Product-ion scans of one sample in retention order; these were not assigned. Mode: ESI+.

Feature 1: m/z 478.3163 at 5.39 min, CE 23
big peaks, 20-100%:
76.9334; 86.9401; 141.0967; 188.8847; 355.3546; 461.9686

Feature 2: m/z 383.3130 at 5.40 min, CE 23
small peaks, 0-5%:
74.9280; 74.9782; 97.8931; 214.1496; 300.9317; 344.2444
mid-size peaks, 5-20%:
365.3217
big peaks, 20-100%:
383.3083

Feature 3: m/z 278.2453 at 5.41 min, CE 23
mid-size peaks, 5-20%:
56.0604; 74.9053; 144.8830; 197.2360
big peaks, 20-100%:
278.2454

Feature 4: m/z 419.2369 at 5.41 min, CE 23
big peaks, 20-100%:
103.0004; 104.1249; 228.9650; 241.0677; 335.8412; 339.1890; 363.1722

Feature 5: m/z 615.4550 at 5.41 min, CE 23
mid-size peaks, 5-20%:
214.0849; 228.9644
big peaks, 20-100%:
133.0860; 177.1125; 199.1252; 221.1391; 265.1644

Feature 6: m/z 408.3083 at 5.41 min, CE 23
big peaks, 20-100%:
53.9510; 90.0156; 175.9732; 182.2323; 318.7926; 408.3079

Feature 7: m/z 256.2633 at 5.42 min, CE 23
big peaks, 20-100%:
256.2632

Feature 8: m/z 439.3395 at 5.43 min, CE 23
small peaks, 0-5%:
83.0662; 145.0714; 228.9657; 239.7964; 292.0182; 353.2495
big peaks, 20-100%:
439.3400

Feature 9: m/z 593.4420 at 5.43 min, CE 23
mid-size peaks, 5-20%:
255.8211; 303.1670
big peaks, 20-100%:
133.0859; 177.1124; 199.1251; 215.0180; 221.1385; 584.9297

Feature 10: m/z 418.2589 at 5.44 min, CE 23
big peaks, 20-100%:
182.1362; 197.9983; 202.0895; 216.8008; 220.2521; 223.0472

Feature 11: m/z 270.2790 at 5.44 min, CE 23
small peaks, 0-5%:
107.9934; 132.0497; 150.8090; 173.0214; 228.9657; 268.3141
big peaks, 20-100%:
270.2791

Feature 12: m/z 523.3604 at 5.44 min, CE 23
small peaks, 0-5%:
90.1107; 113.8975; 203.8519; 228.9642; 241.9668; 245.0927; 254.7365; 277.0042; 298.9521; 452.3491
mid-size peaks, 5-20%:
202.0777
big peaks, 20-100%:
523.3600

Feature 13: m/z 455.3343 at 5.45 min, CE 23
small peaks, 0-5%:
202.0778; 203.0820
big peaks, 20-100%:
455.3344

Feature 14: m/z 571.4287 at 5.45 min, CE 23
mid-size peaks, 5-20%:
140.1554; 264.2172
big peaks, 20-100%:
133.0862; 163.0161; 177.1117; 199.1258; 204.9437; 221.1391

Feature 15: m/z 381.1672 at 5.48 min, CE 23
small peaks, 0-5%:
58.9875; 63.0505; 88.9783; 197.1776; 267.0770; 321.2908; 335.7955
mid-size peaks, 5-20%:
202.0777
big peaks, 20-100%:
381.1674

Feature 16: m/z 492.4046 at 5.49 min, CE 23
big peaks, 20-100%:
65.9427; 91.9293; 101.9567; 391.3194; 492.4094

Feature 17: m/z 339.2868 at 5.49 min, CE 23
small peaks, 0-5%:
339.1548; 339.3445
big peaks, 20-100%:
339.2867

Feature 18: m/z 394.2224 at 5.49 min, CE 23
big peaks, 20-100%:
125.8921; 275.7975; 306.0071; 321.8846

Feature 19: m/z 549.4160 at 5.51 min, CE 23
big peaks, 20-100%:
133.0866; 137.8268; 177.1116; 390.3377

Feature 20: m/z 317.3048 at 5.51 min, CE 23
big peaks, 20-100%:
228.9642; 285.2983

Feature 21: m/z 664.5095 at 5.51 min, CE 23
small peaks, 0-5%:
173.1539; 175.1333; 228.9680; 307.7007; 552.3293
big peaks, 20-100%:
184.0733

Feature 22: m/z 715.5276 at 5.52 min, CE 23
mid-size peaks, 5-20%:
123.8458; 228.9641; 375.1507; 527.6768
big peaks, 20-100%:
184.0733; 683.4987

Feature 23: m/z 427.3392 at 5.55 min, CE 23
small peaks, 0-5%:
96.8738; 98.8792; 208.0971; 271.0691; 275.1309; 365.2832; 371.2222; 409.2900
big peaks, 20-100%:
427.3394

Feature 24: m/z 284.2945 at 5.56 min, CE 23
big peaks, 20-100%:
284.2946

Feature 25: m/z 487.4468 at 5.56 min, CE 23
big peaks, 20-100%:
88.9781; 228.9648; 229.8984; 332.0399; 392.7759; 434.0016; 453.2408; 469.1820

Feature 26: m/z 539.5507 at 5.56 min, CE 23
big peaks, 20-100%:
59.0297; 92.1124; 97.0514; 137.1620; 150.9333; 194.9459; 272.9063; 365.9659

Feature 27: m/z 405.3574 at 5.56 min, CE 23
big peaks, 20-100%:
52.0500; 202.0895; 241.1375

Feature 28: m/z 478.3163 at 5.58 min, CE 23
big peaks, 20-100%:
90.9769; 100.9525; 136.1795; 152.1318; 168.0154; 228.9648; 412.3673; 423.7483; 446.7498; 478.3185

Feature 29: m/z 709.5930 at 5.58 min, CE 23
mid-size peaks, 5-20%:
202.0895; 291.1094; 365.0929; 504.7645; 540.8801; 639.1055; 678.4727
big peaks, 20-100%:
184.0732; 641.4030

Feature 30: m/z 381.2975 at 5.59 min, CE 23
small peaks, 0-5%:
381.1676
big peaks, 20-100%:
381.2969

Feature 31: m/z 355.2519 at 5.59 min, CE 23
mid-size peaks, 5-20%:
73.0468; 91.0575; 263.2508
big peaks, 20-100%:
285.0095; 295.1944; 313.2049

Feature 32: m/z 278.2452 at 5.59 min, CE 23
mid-size peaks, 5-20%:
60.8892; 104.0714; 125.0560; 149.0237; 165.2045; 196.9955; 228.9689; 270.9000
big peaks, 20-100%:
278.2449

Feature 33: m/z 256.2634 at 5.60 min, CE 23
big peaks, 20-100%:
256.2632

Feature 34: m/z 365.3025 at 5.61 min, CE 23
big peaks, 20-100%:
365.3024

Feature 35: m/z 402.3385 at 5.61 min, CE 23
big peaks, 20-100%:
148.1639; 168.0677; 175.9582; 184.1957; 202.0895; 253.2615; 267.1920; 267.2686

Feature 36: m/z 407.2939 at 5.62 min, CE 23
small peaks, 0-5%:
407.1656
big peaks, 20-100%:
407.2938

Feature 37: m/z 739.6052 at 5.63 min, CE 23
big peaks, 20-100%:
166.8186; 184.0737; 195.9131; 202.0894; 264.9102; 381.2967; 396.3176; 399.2966; 414.1894; 665.5602; 679.5833; 693.5646; 721.5820

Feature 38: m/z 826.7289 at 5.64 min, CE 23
big peaks, 20-100%:
102.1277

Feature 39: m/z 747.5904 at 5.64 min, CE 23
small peaks, 0-5%:
184.0730; 228.9676
big peaks, 20-100%:
747.5910

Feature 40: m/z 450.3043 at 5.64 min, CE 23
big peaks, 20-100%:
228.9683; 233.7618; 295.0066; 325.2179; 370.9236; 414.2657; 423.7863

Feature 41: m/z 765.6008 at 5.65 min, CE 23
big peaks, 20-100%:
92.9938; 184.0737; 223.0117; 228.9653; 286.1026; 292.0761; 634.6100; 728.3177; 747.5913

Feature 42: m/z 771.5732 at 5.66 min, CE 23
mid-size peaks, 5-20%:
115.0753; 117.8351; 228.9618; 296.7031; 304.7610; 338.6797; 758.7284
big peaks, 20-100%:
771.5820

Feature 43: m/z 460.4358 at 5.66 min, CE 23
big peaks, 20-100%:
145.0871; 178.9529; 269.2094; 323.2253; 341.2359

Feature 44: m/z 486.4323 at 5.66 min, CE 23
big peaks, 20-100%:
75.1082; 88.9784; 127.0557; 391.9024; 429.2772; 468.1856

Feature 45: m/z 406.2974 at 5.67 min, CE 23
small peaks, 0-5%:
65.8830; 348.7311; 359.6924
mid-size peaks, 5-20%:
202.0898
big peaks, 20-100%:
406.2976

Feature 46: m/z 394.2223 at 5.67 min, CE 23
big peaks, 20-100%:
63.9464; 92.0752

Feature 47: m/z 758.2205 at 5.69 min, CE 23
small peaks, 0-5%:
541.2267
mid-size peaks, 5-20%:
149.0449; 167.0550; 218.1917; 225.0435; 239.0952; 295.1031; 299.0815; 341.0185; 557.5675; 563.0779; 602.4550
big peaks, 20-100%:
184.0732; 221.0845; 281.0508; 299.0615; 355.0693; 359.0284; 415.0360; 429.0887; 503.1069

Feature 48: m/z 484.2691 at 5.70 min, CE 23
mid-size peaks, 5-20%:
70.9497; 111.0164; 126.9941; 399.1802; 428.2879; 445.0537; 467.3547
big peaks, 20-100%:
484.2761

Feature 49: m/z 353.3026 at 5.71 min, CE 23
small peaks, 0-5%:
202.0779
big peaks, 20-100%:
353.3025

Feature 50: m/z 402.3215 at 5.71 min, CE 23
big peaks, 20-100%:
117.8811; 155.9448; 168.9028; 365.4222

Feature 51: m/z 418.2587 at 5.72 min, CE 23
big peaks, 20-100%:
68.8943; 96.0103; 169.9476; 201.0814; 228.0832; 267.1503; 274.7703; 290.8531; 374.3417; 418.2587

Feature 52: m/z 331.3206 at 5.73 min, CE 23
big peaks, 20-100%:
163.9284; 172.0700; 188.2179; 294.8785

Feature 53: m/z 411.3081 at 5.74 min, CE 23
mid-size peaks, 5-20%:
74.9356; 91.8596; 123.0578; 125.0209; 188.8176; 203.0857; 228.0500; 228.9636; 354.6859; 362.7548
big peaks, 20-100%:
202.0776; 379.2986; 393.3156; 411.3076

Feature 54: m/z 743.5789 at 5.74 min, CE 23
mid-size peaks, 5-20%:
129.9825; 181.0137; 313.3229; 340.3060; 516.7097; 692.9269
big peaks, 20-100%:
184.0730; 202.0773; 228.9706

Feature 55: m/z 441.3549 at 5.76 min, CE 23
small peaks, 0-5%:
142.8783; 145.0908; 415.1248
mid-size peaks, 5-20%:
379.2997; 423.3055
big peaks, 20-100%:
441.3553

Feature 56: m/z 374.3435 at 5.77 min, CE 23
big peaks, 20-100%:
100.0687; 122.9835; 136.1595; 145.8088; 158.0756; 202.0895; 228.9722

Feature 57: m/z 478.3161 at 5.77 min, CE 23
big peaks, 20-100%:
82.9041; 136.0283; 163.9828; 228.9684; 234.2211

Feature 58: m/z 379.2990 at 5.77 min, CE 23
mid-size peaks, 5-20%:
56.9793; 59.8883; 117.9291; 177.8712; 202.0896
big peaks, 20-100%:
379.2994

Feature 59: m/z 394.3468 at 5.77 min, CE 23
small peaks, 0-5%:
59.3677; 68.6483; 82.4620; 88.9383; 145.6354; 153.4581; 174.7153; 180.5718; 233.3846
big peaks, 20-100%:
394.3468

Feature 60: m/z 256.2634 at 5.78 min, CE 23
big peaks, 20-100%:
256.2631

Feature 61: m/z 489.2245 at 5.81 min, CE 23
small peaks, 0-5%:
70.9824; 88.9784; 125.1375; 125.8357; 373.3650; 377.1883; 450.1872
mid-size peaks, 5-20%:
433.2513
big peaks, 20-100%:
489.2253

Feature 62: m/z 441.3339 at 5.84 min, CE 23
small peaks, 0-5%:
228.9631; 313.7227
big peaks, 20-100%:
441.3335

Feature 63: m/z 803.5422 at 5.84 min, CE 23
mid-size peaks, 5-20%:
87.8799; 97.0472; 228.9643
big peaks, 20-100%:
115.0755; 184.0738; 413.2665

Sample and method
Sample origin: Homo sapiens
Instrument: Thermo Orbitrap Exploris 240
Preparation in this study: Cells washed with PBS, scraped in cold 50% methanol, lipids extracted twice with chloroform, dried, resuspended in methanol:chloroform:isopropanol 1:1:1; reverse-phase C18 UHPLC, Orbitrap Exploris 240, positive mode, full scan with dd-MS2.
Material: cultured fibroblast cells
Strain: HFF-hTERT fibroblasts
Time: 72 hours post infection
Treatment: HCMV infection (TB40/E-GFP)
Title: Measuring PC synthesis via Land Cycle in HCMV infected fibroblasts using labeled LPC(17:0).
